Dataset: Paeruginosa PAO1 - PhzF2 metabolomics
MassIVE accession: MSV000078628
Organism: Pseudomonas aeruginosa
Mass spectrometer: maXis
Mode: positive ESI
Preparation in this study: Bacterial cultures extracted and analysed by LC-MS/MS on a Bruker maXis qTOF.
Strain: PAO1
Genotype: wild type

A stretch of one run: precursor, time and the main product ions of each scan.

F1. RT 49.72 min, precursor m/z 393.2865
149.020	100%
218.196	43%
281.170	43%
210.110	41%
180.106	40%
124.999	38%
391.202	38%

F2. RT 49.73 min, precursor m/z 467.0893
226.954	100%
399.173	73%
141.116	59%
301.210	59%
147.996	57%
149.019	50%
282.048	48%
465.305	48%
129.990	45%
158.965	32%

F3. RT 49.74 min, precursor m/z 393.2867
149.023	100%
281.182	75%
151.033	62%
184.071	62%
121.030	59%
391.219	56%

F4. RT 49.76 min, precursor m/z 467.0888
158.965	100%
129.989	49%
185.119	29%
195.101	29%
148.071	28%
399.281	28%
265.962	27%
226.957	23%
329.173	21%
399.173	20%

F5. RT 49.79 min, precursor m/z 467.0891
129.990	100%
158.999	95%
421.233	95%
464.376	95%
207.027	91%
329.189	91%
158.959	86%
265.972	86%
401.203	86%
399.182	77%
226.951	73%
465.220	68%

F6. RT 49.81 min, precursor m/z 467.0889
158.963	100%
226.953	66%
129.984	43%
97.006	29%
198.967	25%
343.017	25%

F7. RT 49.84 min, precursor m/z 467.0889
158.965	100%
226.953	59%
329.162	59%
116.079	51%
158.914	43%
149.045	39%
197.972	39%
129.987	35%
465.229	27%

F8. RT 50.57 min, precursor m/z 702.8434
226.952	100%
294.938	22%
158.964	21%
239.098	12%
221.086	11%
296.104	10%
370.129	10%
225.041	10%
355.070	10%
223.085	9%
430.909	9%
313.118	9%
360.034	8%
563.537	8%

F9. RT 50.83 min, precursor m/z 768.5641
184.074	100%
226.952	46%
294.946	16%
711.525	14%
709.509	14%
710.521	12%
164.009	12%
362.932	11%
146.981	9%
264.267	8%
305.153	7%
158.969	7%
265.273	7%
430.913	6%

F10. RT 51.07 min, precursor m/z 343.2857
240.234	100%
241.236	38%
95.086	13%
165.168	10%
183.178	10%
184.169	9%
241.263	9%
123.115	9%
224.042	9%
180.961	8%
194.039	8%
214.928	8%
128.952	8%
160.920	8%

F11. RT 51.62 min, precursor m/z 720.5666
184.073	100%
138.053	15%
173.051	14%
186.073	11%
578.523	9%
107.969	8%
577.511	8%
184.004	7%
341.303	7%
124.999	6%
393.259	6%
151.038	6%
185.077	6%
206.100	6%

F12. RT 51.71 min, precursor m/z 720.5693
184.074	100%
185.075	15%
339.297	12%
243.034	8%
149.096	8%
226.950	8%
265.248	8%
539.442	8%
174.934	7%
238.224	7%
483.385	7%
131.106	7%
111.044	7%
165.951	7%

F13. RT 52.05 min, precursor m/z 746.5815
184.074	100%
158.961	10%
185.080	10%
604.537	6%
98.982	6%
263.237	6%
341.325	6%
133.983	5%
366.126	5%
217.108	5%
483.425	5%
494.849	5%
586.579	5%
605.549	5%
